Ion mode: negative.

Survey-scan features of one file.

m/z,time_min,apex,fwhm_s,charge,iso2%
685.491,17.15,6.3e1,4,-,-
899.652,17.15,5.7e1,4,-,-
496.332,17.15,4.9e1,3,-,-
577.446,17.15,4.1e1,5,-,-
1081.804,17.15,3.9e1,7,-,-
234.816,17.15,3.9e1,9,-,-
741.503,17.15,3.2e1,6,-,-
1075.799,17.15,2.9e1,7,-,-
614.462,17.15,1.8e1,5,-,-
573.438,17.16,7.4e1,9,-,-
859.610,17.16,4.8e1,7,-,-
1442.036,17.16,2.4e1,8,-,-
795.583,17.17,4.4e1,5,-,-
1066.762,17.17,3.5e1,4,-,-
912.678,17.17,2.8e1,6,-,-
137.892,17.17,2.7e1,4,-,-
994.749,17.17,2.2e1,3,-,-
1183.819,17.17,2.0e1,5,-,-
1091.815,17.17,7.7e1,23,-,-
831.609,17.17,5.5e1,8,-,-
725.541,17.17,4.9e1,5,-,-
992.729,17.17,4.8e1,5,-,-
979.708,17.17,3.1e1,6,-,-
798.606,17.17,2.9e1,2,-,-
781.641,17.17,2.7e1,5,-,-
1020.741,17.17,2.5e1,10,-,-
1108.807,17.17,2.4e1,4,-,-
949.693,17.17,2.2e1,4,-,-
1153.808,17.17,2.0e1,5,-,-
325.180,17.17,1.9e1,4,-,-
263.164,17.18,8.7e1,65,-,-
599.386,17.18,6.4e1,5,-,-
144.923,17.18,5.9e1,42,-,-
1079.790,17.18,5.4e1,13,-,-
904.666,17.18,4.5e1,8,-,-
686.497,17.18,2.8e1,4,-,-
1034.766,17.18,2.1e1,5,-,-
1179.843,17.19,5.1e1,7,-,-
1149.824,17.19,2.6e1,5,-,-
1115.824,17.19,2.4e1,6,-,-
178.842,17.19,1.5e1,4,-,-
698.502,17.20,7.3e1,4,-,-
437.337,17.20,5.8e1,5,-,-
776.574,17.20,2.8e1,4,-,-
1117.783,17.20,2.7e1,6,-,-
959.705,17.20,2.3e1,7,-,-
201.852,17.20,2.3e1,6,-,-
941.703,17.21,5.1e1,8,-,-
681.527,17.21,4.2e1,9,-,-
1021.735,17.21,3.1e1,9,-,-
523.352,17.21,2.8e1,8,-,-
796.597,17.21,2.5e1,15,-,-
883.681,17.21,1.8e1,3,-,-
913.680,17.22,4.5e1,12,-,-
897.681,17.22,4.2e1,10,-,-
1071.771,17.22,3.3e1,4,-,-
770.479,17.22,1.7e1,5,-,-
467.335,17.23,8.3e1,5,-,-
199.849,17.23,4.7e1,5,-,-
1440.004,17.23,3.9e1,6,-,-
1180.848,17.23,3.5e1,10,-,-
1442.066,17.23,2.7e1,4,-,-
753.603,17.23,2.4e1,6,-,-
1052.792,17.23,6.8e1,11,-,-
773.574,17.23,4.9e1,5,-,-
831.600,17.23,4.7e1,4,-,-
349.241,17.23,3.0e1,6,-,-
926.240,17.23,1.6e1,2,-,-
685.507,17.24,6.1e1,7,-,-
847.616,17.24,4.8e1,9,1,-
930.700,17.24,4.7e1,4,-,-
895.694,17.24,2.4e1,6,-,-
1081.817,17.25,4.2e1,7,-,-
939.686,17.25,3.5e1,12,-,-
990.724,17.25,1.4e1,3,-,-
889.675,17.26,8.4e1,14,-,-
859.628,17.26,6.0e1,3,-,-
437.342,17.26,5.5e1,13,-,-
925.681,17.26,3.7e1,4,-,-
830.619,17.26,3.7e1,5,-,-
872.665,17.26,2.9e1,9,-,-
1137.825,17.26,2.4e1,6,-,-
1047.745,17.26,2.4e1,4,-,-
884.648,17.26,2.3e1,5,-,-
1148.835,17.26,2.3e1,6,-,-
914.678,17.27,3.4e1,3,-,-
709.549,17.27,3.3e1,7,-,-
799.582,17.27,3.0e1,4,-,-
806.620,17.27,2.8e1,6,-,-
1072.779,17.27,2.6e1,5,-,-
809.618,17.27,2.2e1,5,-,-
1090.781,17.27,2.1e1,10,-,-
1013.790,17.27,1.6e1,4,-,-
847.629,17.28,5.6e1,13,-,-
682.533,17.28,2.9e1,6,-,-
961.688,17.28,2.3e1,3,-,-
201.803,17.28,2.2e1,8,-,-
731.520,17.28,1.6e1,5,-,-
573.426,17.28,7.0e1,6,-,-
829.613,17.28,6.3e1,8,-,-
831.615,17.28,5.7e1,3,-,-
932.666,17.28,4.5e1,5,-,-
1075.794,17.28,2.3e1,4,-,-
745.553,17.28,2.2e1,4,-,-
857.646,17.28,2.0e1,7,-,-
966.693,17.28,1.9e1,5,-,-
1141.780,17.28,1.1e1,3,-,-
1120.827,17.29,7.9e1,9,-,-
846.617,17.29,5.7e1,12,-,-
234.819,17.29,5.2e1,6,-,-
118.899,17.29,4.5e1,8,-,-
925.235,17.29,2.5e1,8,-,-
928.704,17.29,2.4e1,6,-,-
1115.793,17.29,2.4e1,5,-,-
1080.771,17.29,2.3e1,4,-,-
325.183,17.29,2.2e1,5,-,-
765.618,17.29,2.1e1,4,-,-
218.819,17.29,2.0e1,4,-,-
1152.820,17.29,1.9e1,6,-,-
786.587,17.29,1.7e1,4,-,-
339.201,17.29,1.6e1,5,-,-
700.510,17.30,7.1e1,14,-,-
817.550,17.30,4.7e1,6,-,-
1022.731,17.30,2.8e1,3,-,-
132.897,17.30,2.6e1,5,-,-
1151.790,17.30,2.4e1,4,-,-
1007.726,17.31,3.8e1,6,-,-
994.729,17.31,2.4e1,5,-,-
726.529,17.31,2.0e1,2,-,-
845.618,17.32,8.6e1,16,-,-
495.326,17.32,8.4e1,9,-,-
681.517,17.32,5.8e1,4,-,-
1133.826,17.32,3.4e1,10,-,-
1111.764,17.32,1.7e1,4,-,-
437.334,17.33,5.1e1,4,-,-
1092.821,17.33,4.9e1,5,-,-
1440.023,17.33,3.9e1,11,1,-
860.631,17.33,3.8e1,10,-,-
932.689,17.33,3.8e1,8,-,-
905.672,17.33,2.6e1,5,-,-
918.683,17.34,7.7e1,33,-,-
199.850,17.34,5.1e1,9,-,-
164.836,17.34,3.8e1,36,-,-
395.255,17.34,2.4e1,5,-,-
137.890,17.34,2.3e1,7,-,-
808.636,17.34,1.4e1,5,-,-
804.564,17.34,1.4e1,5,-,-
1120.840,17.34,7.4e1,6,-,-
1079.789,17.34,6.2e1,11,-,-
1135.859,17.34,3.5e1,5,-,-
184.862,17.34,1.7e1,5,-,-
1081.802,17.35,4.9e1,6,-,-
132.902,17.35,3.6e1,16,-,-
1179.818,17.35,3.1e1,4,-,-
1066.779,17.35,3.1e1,8,-,-
1020.752,17.35,1.8e1,5,-,-
700.499,17.36,6.2e1,6,-,-
924.682,17.36,2.6e1,4,-,-
898.674,17.37,3.6e1,11,-,-
1009.751,17.37,2.1e1,4,-,-
1024.758,17.37,1.7e1,5,-,-
900.657,17.38,7.7e1,12,-,-
573.434,17.38,7.0e1,13,-,-
796.608,17.38,3.1e1,6,-,-
715.512,17.38,2.8e1,4,-,-
201.856,17.38,2.6e1,6,-,-
1020.739,17.38,2.4e1,4,-,-
741.513,17.39,7.3e1,7,-,-
941.722,17.39,6.5e1,29,1,-
482.338,17.39,6.2e1,5,-,-
132.868,17.39,5.6e1,15,-,-
101.932,17.39,5.1e1,45,-,-
942.733,17.39,3.6e1,4,-,-
914.680,17.39,2.8e1,5,-,-
907.645,17.39,2.4e1,3,-,-
293.184,17.39,1.7e1,3,-,-
919.674,17.39,8.7e1,11,-,-
923.663,17.39,3.5e1,8,-,-
1021.735,17.39,3.3e1,7,-,-
1075.767,17.39,3.2e1,8,-,-
1095.802,17.39,2.3e1,6,-,-
1163.837,17.39,1.8e1,3,-,-
991.733,17.40,7.4e1,20,-,-
1065.787,17.40,4.8e1,14,-,-
890.668,17.40,4.4e1,9,-,-
1108.834,17.40,3.8e1,7,-,-
686.505,17.40,3.2e1,4,-,-
135.894,17.41,7.8e1,42,-,-
573.427,17.41,7.2e1,4,-,-
643.466,17.41,6.7e1,4,-,-
117.924,17.41,5.7e1,13,-,-
1057.747,17.41,2.1e1,5,-,-
199.805,17.42,7.0e1,28,-,-
904.680,17.42,5.2e1,7,-,-
977.701,17.42,4.2e1,28,-,-
1081.804,17.42,3.7e1,5,-,-
875.636,17.42,3.3e1,4,-,-
965.689,17.42,2.3e1,7,-,-
1039.745,17.42,2.0e1,3,-,-
1074.757,17.42,1.8e1,8,-,-
114.934,17.42,1.3e1,10,-,-
1093.829,17.43,4.3e1,8,-,-
1148.818,17.43,2.5e1,5,-,-
953.702,17.43,2.3e1,5,-,-
979.715,17.43,2.1e1,6,-,-
1072.758,17.43,2.1e1,9,-,-
913.679,17.44,5.4e1,5,-,-
992.734,17.44,4.5e1,6,-,-
406.271,17.44,3.4e1,18,-,-
349.241,17.44,3.3e1,2,-,-
767.625,17.44,3.2e1,4,-,-
898.680,17.44,3.0e1,6,-,-
773.604,17.44,2.6e1,5,-,-
811.588,17.44,1.3e1,4,-,-
714.203,17.44,1.3e1,4,-,-
452.337,17.45,4.7e1,11,-,-
897.657,17.45,4.5e1,3,-,-
817.583,17.45,3.9e1,3,-,-
1013.761,17.45,2.7e1,3,-,-
1089.763,17.45,2.4e1,5,-,-
483.333,17.45,1.9e1,6,-,-
1107.830,17.45,4.2e1,4,-,-
1006.745,17.45,4.1e1,4,-,-
1441.056,17.45,2.6e1,5,-,-
939.684,17.46,3.8e1,5,-,-
921.668,17.46,3.6e1,6,-,-
715.498,17.46,2.1e1,6,-,-
743.514,17.46,1.4e1,4,-,-
1120.824,17.47,6.3e1,6,-,-
795.597,17.47,5.1e1,20,-,-
1135.849,17.47,3.4e1,6,-,-
574.423,17.47,1.5e1,5,-,-
437.345,17.48,4.2e1,5,-,-
1149.799,17.48,3.1e1,7,-,-
861.636,17.48,3.1e1,5,-,-
829.628,17.48,2.6e1,8,-,-
910.666,17.48,2.6e1,4,-,-
625.479,17.48,1.8e1,4,-,-
919.684,17.49,6.1e1,4,-,-
613.434,17.49,2.7e1,4,-,-
849.649,17.49,1.8e1,5,-,-
698.505,17.50,8.6e1,6,-,-
667.513,17.50,3.7e1,11,-,-
1082.803,17.50,3.4e1,5,-,-
1163.818,17.50,2.1e1,5,-,-
1125.828,17.50,2.0e1,6,-,-
714.505,17.50,3.4e1,5,-,-
1008.734,17.50,2.6e1,5,-,-
897.665,17.51,4.5e1,14,-,-
979.681,17.51,3.2e1,5,-,-
905.688,17.51,3.0e1,5,-,-
797.611,17.51,3.0e1,4,-,-
132.902,17.51,2.7e1,8,-,-
1047.767,17.51,2.3e1,3,-,-
628.463,17.51,1.6e1,6,-,-
199.809,17.52,7.5e1,4,-,-
1091.808,17.52,5.8e1,17,1,-
1133.822,17.52,3.5e1,6,-,-
527.439,17.52,3.4e1,3,-,-
741.502,17.52,3.1e1,8,-,-
1123.825,17.52,2.5e1,11,-,-
815.624,17.52,2.5e1,4,-,-
830.644,17.52,2.3e1,4,-,-
682.513,17.52,2.3e1,5,-,-
725.522,17.53,2.9e1,4,-,-
958.710,17.53,2.5e1,5,-,-
1141.807,17.53,2.1e1,4,-,-
509.332,17.53,2.1e1,5,-,-
873.670,17.54,8.0e1,16,-,-
991.722,17.54,7.5e1,7,1,-
899.656,17.54,7.3e1,4,-,-
200.855,17.54,7.0e1,5,-,-
1006.727,17.54,3.8e1,4,-,-
164.840,17.54,3.0e1,5,-,-
1076.763,17.54,1.6e1,9,-,-
713.505,17.55,6.6e1,8,-,-
914.653,17.55,3.3e1,5,-,-
978.696,17.55,3.2e1,4,-,-
765.572,17.55,2.9e1,4,-,-
1061.783,17.55,1.7e1,7,-,-
1119.829,17.56,7.7e1,16,1,56
904.688,17.56,5.4e1,7,-,-
932.672,17.56,4.1e1,4,-,-
1135.825,17.56,3.9e1,10,-,-
613.444,17.56,2.9e1,4,-,-
218.823,17.56,2.6e1,8,-,-
1440.032,17.56,1.8e1,3,-,-
178.843,17.56,1.6e1,6,-,-
890.677,17.56,3.9e1,10,-,-
799.593,17.56,3.1e1,7,-,-
1134.822,17.56,2.9e1,8,-,-
795.587,17.57,4.2e1,8,-,-
1009.745,17.57,3.1e1,7,-,-
737.569,17.57,3.1e1,3,-,-
853.633,17.57,2.6e1,7,-,-
1093.808,17.58,5.1e1,8,-,-
788.566,17.58,3.2e1,5,-,-
641.451,17.58,2.9e1,5,-,-
201.859,17.58,1.9e1,7,-,-
943.724,17.59,6.6e1,10,-,-
199.850,17.59,6.1e1,5,-,-
1109.824,17.59,3.4e1,3,-,-
136.862,17.60,7.6e1,6,-,-
1047.748,17.60,2.8e1,4,-,-
653.496,17.60,2.3e1,5,-,-
713.180,17.60,2.0e1,3,-,-
123.902,17.61,8.8e1,5,-,-
225.796,17.61,6.0e1,4,-,-
113.925,17.61,4.9e1,60,-,-
787.577,17.61,4.2e1,8,-,-
969.710,17.61,1.8e1,6,-,-
954.692,17.61,1.8e1,4,-,-
293.186,17.61,1.5e1,6,-,-
200.858,17.61,7.1e1,12,-,-
349.232,17.61,3.7e1,3,-,-
967.723,17.61,2.4e1,4,-,-
934.674,17.61,2.4e1,6,-,-
1147.836,17.61,2.2e1,5,-,-
1141.792,17.61,2.1e1,7,-,-
212.836,17.61,1.6e1,3,-,-
682.483,17.61,1.5e1,3,-,-
225.802,17.62,7.3e1,6,-,-
846.619,17.62,3.5e1,8,-,-
914.670,17.62,3.2e1,4,-,-
125.900,17.63,7.4e1,6,-,-
1145.808,17.63,2.1e1,9,-,-
1005.773,17.64,6.1e1,3,-,-
200.855,17.64,5.7e1,7,-,-
945.687,17.64,3.9e1,5,-,-
1133.834,17.64,3.6e1,5,-,-
1121.843,17.64,3.2e1,3,-,-
1062.745,17.64,1.8e1,5,-,-
1010.733,17.64,1.8e1,5,-,-
486.299,17.64,1.6e1,5,-,-
1131.806,17.64,1.5e1,3,-,-
234.821,17.65,6.6e1,13,-,-
711.516,17.65,5.8e1,13,1,-
466.340,17.65,5.1e1,4,-,-
805.620,17.65,4.5e1,5,-,-
452.345,17.65,3.9e1,4,-,-
817.587,17.65,3.7e1,3,-,-
939.668,17.65,3.3e1,4,1,-
799.595,17.65,3.3e1,2,-,-
987.675,17.65,3.1e1,4,-,-
789.579,17.65,3.0e1,5,-,-
236.813,17.65,2.7e1,5,-,-
496.326,17.65,2.4e1,4,-,-
1006.756,17.66,4.7e1,9,-,-
199.807,17.66,4.4e1,5,-,-
861.626,17.66,4.2e1,4,-,-
1065.776,17.66,3.5e1,6,-,-
468.319,17.66,2.2e1,3,-,-
485.281,17.67,4.9e1,4,-,-
944.710,17.67,4.3e1,5,-,-
800.587,17.67,2.4e1,4,-,-
1013.726,17.67,3.8e1,4,-,-
1036.775,17.67,2.4e1,4,-,-
806.634,17.67,2.3e1,8,-,-
1120.831,17.68,5.4e1,5,1,-
1009.728,17.68,2.8e1,3,-,-
1113.764,17.68,1.9e1,9,-,-
961.696,17.68,1.5e1,4,-,-
1005.749,17.69,5.5e1,4,-,-
1021.730,17.69,3.7e1,16,-,-
978.725,17.69,3.5e1,5,-,-
1107.831,17.69,3.3e1,4,-,-
656.495,17.69,3.2e1,5,-,-
923.687,17.70,3.4e1,3,-,-
236.820,17.70,2.6e1,3,-,-
218.826,17.70,2.6e1,6,-,-
644.434,17.70,1.8e1,5,-,-
235.827,17.70,1.2e1,5,-,-
991.714,17.71,6.4e1,6,1,-
735.425,17.71,1.7e1,4,-,-
700.509,17.72,5.8e1,14,-,-
1093.822,17.72,4.4e1,7,-,-
900.660,17.72,3.2e1,6,-,-
581.438,17.72,3.1e1,6,-,-
721.501,17.72,3.0e1,3,-,-
937.679,17.72,3.0e1,4,-,-
585.414,17.72,2.9e1,5,-,-
1063.779,17.72,6.6e1,10,-,-
466.338,17.72,4.5e1,5,-,-
1047.762,17.72,3.0e1,5,-,-
1081.800,17.72,2.5e1,3,-,-
943.708,17.73,6.6e1,11,-,-
873.661,17.73,5.3e1,4,-,-
655.499,17.73,5.2e1,6,-,-
117.924,17.73,5.2e1,10,-,-
941.735,17.73,4.4e1,5,-,-
859.601,17.73,3.3e1,4,-,-
236.816,17.73,2.8e1,3,-,-
1133.808,17.73,2.8e1,4,1,-
221.804,17.73,2.8e1,3,-,-
583.436,17.73,2.7e1,5,-,-
843.587,17.73,2.7e1,4,-,-
1151.836,17.73,2.3e1,5,-,-
1033.747,17.73,2.2e1,3,-,-
1183.811,17.73,1.8e1,4,-,-
530.434,17.73,1.6e1,4,-,-
